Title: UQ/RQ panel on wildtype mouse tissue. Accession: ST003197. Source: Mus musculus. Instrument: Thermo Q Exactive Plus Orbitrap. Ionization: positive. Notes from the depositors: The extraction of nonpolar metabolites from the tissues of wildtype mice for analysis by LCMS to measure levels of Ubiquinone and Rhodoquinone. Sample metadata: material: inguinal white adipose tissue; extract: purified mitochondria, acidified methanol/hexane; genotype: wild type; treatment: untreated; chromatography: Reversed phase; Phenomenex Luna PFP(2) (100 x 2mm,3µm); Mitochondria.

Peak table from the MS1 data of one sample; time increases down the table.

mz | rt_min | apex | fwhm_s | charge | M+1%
758.6 | 0.01 | 9.6e4 | 2 | - | -
605.5 | 0.01 | 1.9e4 | 1 | - | -
818.6 | 0.03 | 1.4e4 | 3 | - | -
605.5 | 0.03 | 1.9e4 | 1 | - | -
760.6 | 0.04 | 7.7e4 | 2 | - | -
760.6 | 0.05 | 7.5e4 | 1 | - | -
815.7 | 0.06 | 1.5e4 | 1 | - | -
837.5 | 0.07 | 1.9e4 | 8 | - | -
605.5 | 0.07 | 1.7e4 | 1 | - | -
760.6 | 0.07 | 7.5e4 | 1 | 1 | 44
620.4 | 0.07 | 2.2e4 | 5 | - | -
664.5 | 0.08 | 7.3e4 | 1 | - | -
815.7 | 0.08 | 1.6e4 | 1 | - | -
758.6 | 0.09 | 9.2e4 | 1 | - | -
680.5 | 0.09 | 3.2e4 | 11 | - | -
928.8 | 0.09 | 2.4e4 | 1 | - | -
605.5 | 0.10 | 1.9e4 | 2 | - | -
760.6 | 0.10 | 7.7e4 | 2 | - | -
760.6 | 0.12 | 7.4e4 | 2 | - | -
928.8 | 0.13 | 2.8e4 | 1 | - | -
758.6 | 0.13 | 9.0e4 | 1 | - | -
758.6 | 0.14 | 8.8e4 | 1 | - | -
928.8 | 0.14 | 2.6e4 | 1 | - | -
815.7 | 0.15 | 1.4e4 | 1 | - | -
758.6 | 0.15 | 9.1e4 | 2 | - | -
605.5 | 0.15 | 1.8e4 | 2 | 1 | 44
603.5 | 0.15 | 1.4e4 | 5 | - | -
815.7 | 0.16 | 1.4e4 | 1 | - | -
760.6 | 0.17 | 7.6e4 | 2 | 1 | 46
758.6 | 0.18 | 9.3e4 | 2 | - | -
928.8 | 0.18 | 2.5e4 | 1 | - | -
603.5 | 0.19 | 1.5e4 | 5 | 1 | 43
758.6 | 0.20 | 8.7e4 | 1 | - | -
664.5 | 0.20 | 7.8e4 | 8 | - | -
834.6 | 0.21 | 4.7e4 | 8 | - | -
760.6 | 0.22 | 7.1e4 | 2 | - | -
605.5 | 0.23 | 1.8e4 | 3 | - | -
818.6 | 0.23 | 1.4e4 | 5 | - | -
758.6 | 0.24 | 9.4e4 | 1 | - | -
928.8 | 0.24 | 2.4e4 | 2 | - | -
758.6 | 0.25 | 9.1e4 | 2 | - | -
760.6 | 0.25 | 7.5e4 | 1 | - | -
815.7 | 0.25 | 1.8e4 | 3 | - | -
834.6 | 0.26 | 4.3e4 | 1 | - | -
928.8 | 0.26 | 2.5e4 | 1 | - | -
605.5 | 0.27 | 1.9e4 | 2 | 1 | 41
603.5 | 0.27 | 1.4e4 | 1 | 1 | 38
760.6 | 0.27 | 7.3e4 | 2 | 1 | 43
928.8 | 0.28 | 2.7e4 | 1 | - | -
758.6 | 0.30 | 8.6e4 | 2 | - | -
680.5 | 0.30 | 3.0e4 | 5 | - | -
928.8 | 0.30 | 2.4e4 | 2 | - | -
815.7 | 0.30 | 1.6e4 | 3 | - | -
818.6 | 0.30 | 1.4e4 | 3 | - | -
760.6 | 0.31 | 7.5e4 | 4 | - | -
605.5 | 0.31 | 1.9e4 | 1 | - | -
928.8 | 0.33 | 2.5e4 | 1 | - | -
605.5 | 0.33 | 1.8e4 | 1 | - | -
611.2 | 0.33 | 1.5e4 | 8 | - | -
758.6 | 0.34 | 8.5e4 | 2 | - | -
928.8 | 0.34 | 2.3e4 | 1 | 1 | 72
834.6 | 0.35 | 5.1e4 | 10 | - | -
620.4 | 0.35 | 5.0e4 | 1 | - | -
761.6 | 0.35 | 3.4e4 | 6 | - | -
605.5 | 0.35 | 1.8e4 | 2 | - | -
929.8 | 0.37 | 1.5e4 | 3 | - | -
761.6 | 0.38 | 3.1e4 | 1 | - | -
680.5 | 0.39 | 3.3e4 | 9 | - | -
610.2 | 0.39 | 2.4e4 | 14 | - | -
928.8 | 0.39 | 2.4e4 | 2 | - | -
605.5 | 0.39 | 1.8e4 | 1 | - | -
760.6 | 0.39 | 7.2e4 | 2 | - | -
603.5 | 0.40 | 1.5e4 | 2 | - | -
605.5 | 0.41 | 1.7e4 | 1 | - | -
815.7 | 0.41 | 1.5e4 | 2 | - | -
758.6 | 0.41 | 8.3e4 | 2 | - | -
761.6 | 0.41 | 2.9e4 | 1 | - | -
834.6 | 0.42 | 4.9e4 | 1 | - | -
605.6 | 0.42 | 1.7e4 | 2 | - | -
758.6 | 0.43 | 9.8e4 | 1 | - | -
603.5 | 0.43 | 1.4e4 | 2 | - | -
834.6 | 0.44 | 6.8e4 | 1 | - | -
928.8 | 0.44 | 3.1e4 | 3 | - | -
650.4 | 0.44 | 1.4e4 | 4 | 1 | 58
606.4 | 0.44 | 1.4e4 | 4 | - | -
761.6 | 0.44 | 4.1e4 | 2 | - | -
628.4 | 0.45 | 1.5e4 | 3 | 1 | 29
672.4 | 0.45 | 1.3e4 | 4 | - | -
815.7 | 0.45 | 2.4e4 | 2 | - | -
928.8 | 0.46 | 4.8e4 | 1 | - | -
761.6 | 0.46 | 4.8e4 | 1 | - | -
732.6 | 0.46 | 3.3e4 | 1 | - | -
644.5 | 0.46 | 1.6e4 | 6 | - | -
835.6 | 0.46 | 5.2e4 | 3 | - | -
605.5 | 0.46 | 2.9e4 | 2 | - | -
837.5 | 0.47 | 2.8e4 | 16 | - | -
603.5 | 0.47 | 1.8e4 | 1 | - | -
700.5 | 0.47 | 1.7e4 | 2 | - | -
628.5 | 0.47 | 1.8e4 | 2 | - | -
730.5 | 0.47 | 1.4e4 | 1 | 1 | 47
732.6 | 0.47 | 3.7e4 | 1 | - | -
740.5 | 0.47 | 2.0e4 | 1 | 1 | 44
787.6 | 0.47 | 1.5e4 | 2 | - | -
621.4 | 0.47 | 1.4e4 | 2 | - | -
784.6 | 0.47 | 7.0e4 | 3 | - | -
792.6 | 0.47 | 5.4e4 | 5 | 1 | 49
836.5 | 0.47 | 5.0e4 | 8 | - | -
716.5 | 0.47 | 3.0e4 | 3 | 1 | 50
902.8 | 0.47 | 2.9e4 | 2 | 1 | 40
815.7 | 0.47 | 2.8e4 | 5 | 1 | 56
725.5 | 0.47 | 2.7e4 | 4 | - | -
709.5 | 0.47 | 2.7e4 | 5 | - | -
886.8 | 0.47 | 1.7e4 | 4 | 1 | 69
658.5 | 0.47 | 1.6e4 | 3 | 1 | 42
926.8 | 0.47 | 1.6e4 | 3 | 1 | 72
954.8 | 0.48 | 3.3e4 | 3 | 1 | 60
608.4 | 0.48 | 2.5e4 | 1 | - | -
644.5 | 0.48 | 2.5e4 | 1 | 1 | 39
840.6 | 0.48 | 2.1e4 | 3 | 1 | 69
610.6 | 0.48 | 1.8e4 | 1 | 1 | 38
811.6 | 0.48 | 1.7e4 | 3 | - | -
642.5 | 0.48 | 1.7e4 | 3 | 1 | 37
616.5 | 0.48 | 1.5e4 | 3 | 1 | 29
764.5 | 0.48 | 1.5e4 | 3 | 1 | 51
765.2 | 0.48 | 1.4e4 | 2 | - | -
928.8 | 0.48 | 7.2e4 | 2 | 1 | 60
734.6 | 0.48 | 5.5e4 | 4 | - | -
750.5 | 0.48 | 5.2e4 | 4 | 1 | 48
812.5 | 0.48 | 4.5e4 | 3 | 1 | 55
872.7 | 0.48 | 4.4e4 | 3 | 1 | 46
900.7 | 0.48 | 4.2e4 | 4 | 1 | 54
634.5 | 0.48 | 3.4e4 | 1 | 1 | 51
680.5 | 0.48 | 3.4e4 | 1 | - | -
605.5 | 0.48 | 3.2e4 | 1 | 1 | 42
678.5 | 0.48 | 2.9e4 | 4 | 1 | 47
768.6 | 0.48 | 2.4e4 | 4 | 1 | 41
752.5 | 0.48 | 2.3e4 | 3 | 1 | 40
720.6 | 0.48 | 2.2e4 | 4 | 1 | 44
746.6 | 0.48 | 1.9e4 | 5 | 1 | 40
600.5 | 0.48 | 1.9e4 | 1 | 1 | 42
818.6 | 0.48 | 1.9e4 | 5 | 1 | 48
614.5 | 0.48 | 1.8e4 | 1 | 1 | 37
774.6 | 0.48 | 1.8e4 | 4 | 1 | 65
688.5 | 0.48 | 1.7e4 | 3 | 1 | 43
776.6 | 0.48 | 1.7e4 | 4 | 1 | 58
730.6 | 0.48 | 1.6e4 | 2 | 1 | 40
833.4 | 0.48 | 1.5e4 | 2 | - | -
796.6 | 0.48 | 1.5e4 | 2 | 1 | 45
620.4 | 0.48 | 4.3e4 | 1 | - | -
722.5 | 0.48 | 2.8e4 | 5 | 1 | 67
743.5 | 0.48 | 2.7e4 | 4 | 1 | 64
672.5 | 0.48 | 2.3e4 | 3 | - | -
817.5 | 0.48 | 2.1e4 | 2 | 1 | 59
603.5 | 0.48 | 2.0e4 | 2 | - | -
700.5 | 0.48 | 1.8e4 | 2 | 1 | 54
702.5 | 0.48 | 1.7e4 | 1 | 1 | 72
641.4 | 0.48 | 1.7e4 | 1 | - | -
902.8 | 0.48 | 2.8e4 | 1 | 1 | 42
652.4 | 0.48 | 2.7e4 | 1 | 1 | 43
789.6 | 0.48 | 1.9e4 | 5 | - | -
608.4 | 0.49 | 4.4e4 | 1 | 1 | 26
686.3 | 0.49 | 2.0e4 | 1 | 1 | 40
696.4 | 0.49 | 1.9e4 | 2 | 1 | 43
740.5 | 0.49 | 1.4e4 | 4 | - | -
611.2 | 0.49 | 1.5e4 | 3 | - | -
760.6 | 0.51 | 7.6e4 | 2 | - | -
644.5 | 0.51 | 1.5e4 | 2 | 1 | 35
603.5 | 0.52 | 1.4e4 | 2 | - | -
834.6 | 0.53 | 5.9e4 | 3 | - | -
732.6 | 0.53 | 2.2e4 | 2 | - | -
605.5 | 0.53 | 1.6e4 | 1 | - | -
610.2 | 0.54 | 2.3e4 | 15 | 1 | 58
758.6 | 0.55 | 4.6e4 | 1 | - | -
663.5 | 0.55 | 9.4e4 | 1 | - | -
760.6 | 0.62 | 6.0e4 | 2 | - | -
664.5 | 0.62 | 6.8e4 | 2 | - | -
928.8 | 0.62 | 2.4e4 | 2 | - | -
605.5 | 0.62 | 1.7e4 | 7 | 1 | 34
760.6 | 0.63 | 7.0e4 | 1 | - | -
815.7 | 0.63 | 1.5e4 | 2 | - | -
758.6 | 0.63 | 8.5e4 | 3 | - | -
724.5 | 0.63 | 1.9e4 | 2 | - | -
759.6 | 0.64 | 4.3e4 | 8 | - | -
928.8 | 0.64 | 2.5e4 | 2 | - | -
808.6 | 0.64 | 5.4e4 | 21 | - | -
678.5 | 0.64 | 1.6e4 | 16 | - | -
761.6 | 0.64 | 3.3e4 | 3 | - | -
724.5 | 0.64 | 2.1e4 | 18 | - | -
758.6 | 0.65 | 8.9e4 | 2 | - | -
791.6 | 0.65 | 1.5e4 | 17 | - | -
806.6 | 0.65 | 5.5e4 | 22 | - | -
742.5 | 0.65 | 2.2e4 | 27 | - | -
929.8 | 0.65 | 1.7e4 | 13 | 1 | 36
603.5 | 0.65 | 1.6e4 | 3 | 1 | 30
760.6 | 0.66 | 7.6e4 | 2 | 1 | 42
815.7 | 0.66 | 1.6e4 | 2 | - | -
758.6 | 0.66 | 9.3e4 | 1 | - | -
902.8 | 0.66 | 1.4e4 | 9 | - | -
834.6 | 0.66 | 5.5e4 | 8 | - | -
750.5 | 0.66 | 2.2e4 | 39 | - | -
627.5 | 0.66 | 2.0e4 | 7 | - | -
634.5 | 0.67 | 2.0e4 | 7 | - | -
616.5 | 0.67 | 3.1e4 | 2 | 1 | 33
760.6 | 0.67 | 8.1e4 | 2 | 1 | 41
784.6 | 0.67 | 3.9e4 | 43 | - | -
836.5 | 0.67 | 3.3e4 | 7 | - | -
620.4 | 0.68 | 2.2e4 | 2 | - | -
818.6 | 0.68 | 1.4e4 | 4 | - | -
815.7 | 0.68 | 1.8e4 | 1 | - | -
928.8 | 0.68 | 2.7e4 | 5 | - | -
954.8 | 0.68 | 1.4e4 | 21 | - | -
603.5 | 0.68 | 1.3e4 | 2 | - | -
785.6 | 0.69 | 1.9e4 | 105 | - | -
664.5 | 0.69 | 7.1e4 | 2 | - | -
674.5 | 0.69 | 1.7e4 | 2 | 1 | 60
761.6 | 0.69 | 3.1e4 | 2 | - | -
735.6 | 0.69 | 1.8e4 | 6 | - | -
758.6 | 0.70 | 8.8e4 | 2 | - | -
815.7 | 0.70 | 1.5e4 | 3 | - | -
836.5 | 0.72 | 2.7e4 | 1 | - | -
761.6 | 0.72 | 3.3e4 | 4 | - | -
732.6 | 0.72 | 2.8e4 | 12 | 1 | 42
627.5 | 0.72 | 1.9e4 | 7 | - | -
758.6 | 0.73 | 8.3e4 | 2 | - | -
758.2 | 0.73 | 3.7e4 | 142 | - | -
766.6 | 0.73 | 3.5e4 | 20 | - | -
681.5 | 0.73 | 2.0e4 | 29 | 1 | 32
605.5 | 0.73 | 1.6e4 | 3 | 1 | 39
740.5 | 0.73 | 1.4e4 | 14 | - | -
760.6 | 0.74 | 6.8e4 | 2 | - | -
680.5 | 0.74 | 3.7e4 | 15 | - | -
904.6 | 0.74 | 1.4e4 | 9 | - | -
720.6 | 0.74 | 1.4e4 | 10 | - | -
758.6 | 0.75 | 7.9e4 | 2 | - | -
760.6 | 0.75 | 7.1e4 | 1 | - | -
634.5 | 0.75 | 1.6e4 | 7 | - | -
928.8 | 0.76 | 2.4e4 | 1 | - | -
602.4 | 0.76 | 1.7e4 | 2 | - | -
760.6 | 0.77 | 7.2e4 | 1 | - | -
610.2 | 0.77 | 2.3e4 | 14 | - | -
758.6 | 0.77 | 7.7e4 | 1 | - | -
815.7 | 0.78 | 1.4e4 | 2 | - | -
680.5 | 0.78 | 3.7e4 | 4 | - | -
760.6 | 0.79 | 7.0e4 | 1 | 1 | 44
748.5 | 0.79 | 1.8e4 | 3 | - | -
761.2 | 0.79 | 1.4e4 | 130 | - | -
758.6 | 0.79 | 7.9e4 | 2 | - | -
605.6 | 0.79 | 1.9e4 | 2 | - | -
749.5 | 0.79 | 1.7e4 | 12 | - | -
664.5 | 0.80 | 7.1e4 | 1 | - | -
815.7 | 0.80 | 1.6e4 | 3 | - | -
704.5 | 0.80 | 1.5e4 | 2 | 1 | 38
749.5 | 0.81 | 1.7e4 | 57 | - | -
660.5 | 0.82 | 2.0e4 | 2 | 1 | 42
760.6 | 0.83 | 7.4e4 | 2 | - | -
616.5 | 0.83 | 2.8e4 | 1 | - | -
758.6 | 0.84 | 7.9e4 | 2 | - | -
760.6 | 0.84 | 7.5e4 | 1 | 1 | 43
616.5 | 0.84 | 3.1e4 | 1 | 1 | 28
605.5 | 0.85 | 1.7e4 | 1 | - | -
758.6 | 0.86 | 8.0e4 | 2 | - | -
840.6 | 0.86 | 2.2e4 | 3 | 1 | 46
761.6 | 0.87 | 3.2e4 | 2 | - | -
732.6 | 0.87 | 1.9e4 | 3 | - | -
605.5 | 0.87 | 1.7e4 | 1 | 1 | 43
770.5 | 0.88 | 5.3e4 | 1 | - | -
605.5 | 0.88 | 1.6e4 | 1 | - | -
610.3 | 0.88 | 1.7e4 | 1 | - | -
688.6 | 0.88 | 1.6e4 | 2 | - | -
796.6 | 0.89 | 7.4e4 | 2 | 1 | 52
680.5 | 0.89 | 3.3e4 | 5 | - | -
789.5 | 0.89 | 3.1e4 | 2 | - | -
928.8 | 0.89 | 2.9e4 | 3 | - | -
837.5 | 0.89 | 2.0e4 | 56 | - | -
834.6 | 0.89 | 5.6e4 | 12 | - | -
718.5 | 0.89 | 1.6e4 | 3 | 1 | 37
603.5 | 0.89 | 1.5e4 | 3 | 1 | 44
759.6 | 0.89 | 4.0e4 | 39 | - | -
760.6 | 0.90 | 7.0e4 | 2 | - | -
758.6 | 0.90 | 7.7e4 | 3 | - | -
815.7 | 0.90 | 1.6e4 | 4 | - | -
603.5 | 0.90 | 1.4e4 | 1 | - | -
708.5 | 0.91 | 7.0e4 | 2 | - | -
928.8 | 0.91 | 2.5e4 | 3 | - | -
664.5 | 0.91 | 7.4e4 | 1 | - | -
674.5 | 0.91 | 1.6e4 | 2 | 1 | 47
760.6 | 0.92 | 7.2e4 | 2 | - | -
627.5 | 0.92 | 2.0e4 | 16 | - | -
605.5 | 0.92 | 1.9e4 | 1 | - | -
709.5 | 0.92 | 3.4e4 | 3 | - | -
815.7 | 0.92 | 1.8e4 | 3 | - | -
761.6 | 0.92 | 3.2e4 | 3 | - | -
630.5 | 0.93 | 1.9e4 | 2 | - | -
620.4 | 0.94 | 3.2e4 | 16 | - | -
900.7 | 0.94 | 1.9e4 | 78 | - | -
603.5 | 0.94 | 1.5e4 | 4 | 1 | 29
758.6 | 0.94 | 7.8e4 | 2 | - | -
680.5 | 0.95 | 3.1e4 | 1 | - | -
605.5 | 0.95 | 1.8e4 | 3 | 1 | 47
760.6 | 0.95 | 7.6e4 | 1 | - | -
820.6 | 0.96 | 2.6e4 | 3 | 1 | 49
815.7 | 0.96 | 1.7e4 | 1 | - | -
760.6 | 0.97 | 7.6e4 | 2 | - | -
806.6 | 0.97 | 5.1e4 | 1 | - | -
605.5 | 0.97 | 1.9e4 | 2 | 1 | 39
610.2 | 0.97 | 2.2e4 | 5 | - | -
776.6 | 0.98 | 4.2e4 | 2 | 1 | 48
732.6 | 0.98 | 3.8e4 | 3 | - | -
680.5 | 0.98 | 3.0e4 | 2 | - | -
928.8 | 0.98 | 2.6e4 | 1 | - | -
815.7 | 0.98 | 1.6e4 | 1 | - | -
818.6 | 0.98 | 1.3e4 | 6 | 1 | 52
620.4 | 0.99 | 4.8e4 | 2 | - | -
758.6 | 0.99 | 7.8e4 | 3 | - | -
806.6 | 0.99 | 5.2e4 | 46 | - | -
808.6 | 0.99 | 4.7e4 | 19 | - | -
766.6 | 0.99 | 3.8e4 | 69 | - | -
761.6 | 0.99 | 3.2e4 | 4 | - | -
846.6 | 0.99 | 1.4e4 | 25 | - | -
688.5 | 1.00 | 4.0e4 | 2 | - | -
644.5 | 1.00 | 3.3e4 | 1 | - | -
605.5 | 1.00 | 1.8e4 | 1 | - | -
732.5 | 1.00 | 6.6e4 | 3 | - | -
767.6 | 1.00 | 1.8e4 | 51 | - | -
603.5 | 1.01 | 1.4e4 | 2 | - | -
760.6 | 1.01 | 7.2e4 | 2 | - | -
733.6 | 1.01 | 2.9e4 | 3 | - | -
815.7 | 1.01 | 1.5e4 | 1 | - | -
688.5 | 1.01 | 5.1e4 | 1 | - | -
644.5 | 1.02 | 6.6e4 | 1 | 1 | 37
761.6 | 1.02 | 3.3e4 | 4 | - | -
722.5 | 1.02 | 2.8e4 | 7 | 1 | 54
605.5 | 1.02 | 1.6e4 | 1 | - | -
688.5 | 1.03 | 8.3e4 | 1 | 1 | 39
928.8 | 1.03 | 2.5e4 | 3 | - | -
680.5 | 1.03 | 3.2e4 | 4 | - | -
815.7 | 1.04 | 1.6e4 | 2 | - | -
758.6 | 1.04 | 7.6e4 | 1 | - | -
678.5 | 1.04 | 3.3e4 | 5 | - | -
679.5 | 1.05 | 1.5e4 | 5 | - | -
600.5 | 1.06 | 8.7e4 | 3 | 1 | 47
758.6 | 1.06 | 7.3e4 | 1 | - | -
760.6 | 1.06 | 7.2e4 | 3 | - | -
815.7 | 1.06 | 1.8e4 | 2 | 1 | 55
605.5 | 1.06 | 1.7e4 | 1 | - | -
664.5 | 1.07 | 7.5e4 | 2 | - | -
680.5 | 1.07 | 3.4e4 | 11 | - | -
928.8 | 1.07 | 2.4e4 | 1 | - | -
834.6 | 1.07 | 6.1e4 | 9 | - | -
634.5 | 1.07 | 3.6e4 | 5 | 1 | 48
605.5 | 1.07 | 1.8e4 | 1 | 1 | 43
758.6 | 1.08 | 7.1e4 | 1 | - | -
760.6 | 1.08 | 7.5e4 | 1 | - | -
836.5 | 1.08 | 3.6e4 | 22 | - | -
834.6 | 1.09 | 6.4e4 | 10 | - | -
600.5 | 1.09 | 7.8e4 | 2 | 1 | 47
603.5 | 1.09 | 1.5e4 | 9 | 1 | 47
702.5 | 1.10 | 1.4e4 | 1 | - | -
760.6 | 1.10 | 7.6e4 | 1 | - | -
664.5 | 1.10 | 7.0e4 | 2 | - | -
815.7 | 1.10 | 1.4e4 | 1 | - | -
605.5 | 1.11 | 1.6e4 | 2 | 1 | 45
760.6 | 1.11 | 7.0e4 | 2 | - | -
702.5 | 1.11 | 2.3e4 | 1 | - | -
702.5 | 1.12 | 3.8e4 | 1 | - | -
836.5 | 1.12 | 3.3e4 | 8 | - | -
758.6 | 1.13 | 7.2e4 | 2 | - | -
761.6 | 1.13 | 3.5e4 | 6 | - | -
928.8 | 1.13 | 2.5e4 | 3 | - | -
702.5 | 1.13 | 4.0e4 | 1 | 1 | 45
815.7 | 1.14 | 1.7e4 | 3 | - | -
846.6 | 1.14 | 1.4e4 | 20 | - | -
746.6 | 1.14 | 2.0e4 | 8 | 1 | 46
605.5 | 1.14 | 1.8e4 | 2 | - | -
760.6 | 1.15 | 7.3e4 | 2 | - | -
614.5 | 1.16 | 1.7e4 | 2 | - | -
758.6 | 1.16 | 7.6e4 | 1 | - | -
815.7 | 1.17 | 1.7e4 | 1 | - | -
658.5 | 1.17 | 9.2e4 | 3 | 1 | 38
610.2 | 1.17 | 2.2e4 | 40 | - | -
929.8 | 1.17 | 1.8e4 | 83 | - | -
702.5 | 1.18 | 2.4e4 | 2 | - | -
760.6 | 1.19 | 7.4e4 | 1 | - | -
758.6 | 1.20 | 7.6e4 | 2 | - | -
664.5 | 1.21 | 7.2e4 | 4 | - | -
758.6 | 1.21 | 7.7e4 | 2 | - | -
815.7 | 1.21 | 1.7e4 | 2 | - | -
928.8 | 1.22 | 2.6e4 | 7 | - | -
760.6 | 1.23 | 7.8e4 | 2 | - | -
605.5 | 1.23 | 1.8e4 | 2 | 1 | 45
603.5 | 1.23 | 1.5e4 | 3 | - | -
627.5 | 1.23 | 2.0e4 | 13 | - | -
818.6 | 1.24 | 1.4e4 | 11 | - | -
758.6 | 1.24 | 7.0e4 | 1 | - | -
836.5 | 1.24 | 2.9e4 | 1 | - | -
603.5 | 1.25 | 1.5e4 | 2 | - | -
605.5 | 1.25 | 1.8e4 | 1 | - | -
834.6 | 1.25 | 5.8e4 | 1 | - | -
848.6 | 1.25 | 1.5e4 | 3 | 1 | 54
815.7 | 1.26 | 1.6e4 | 7 | - | -
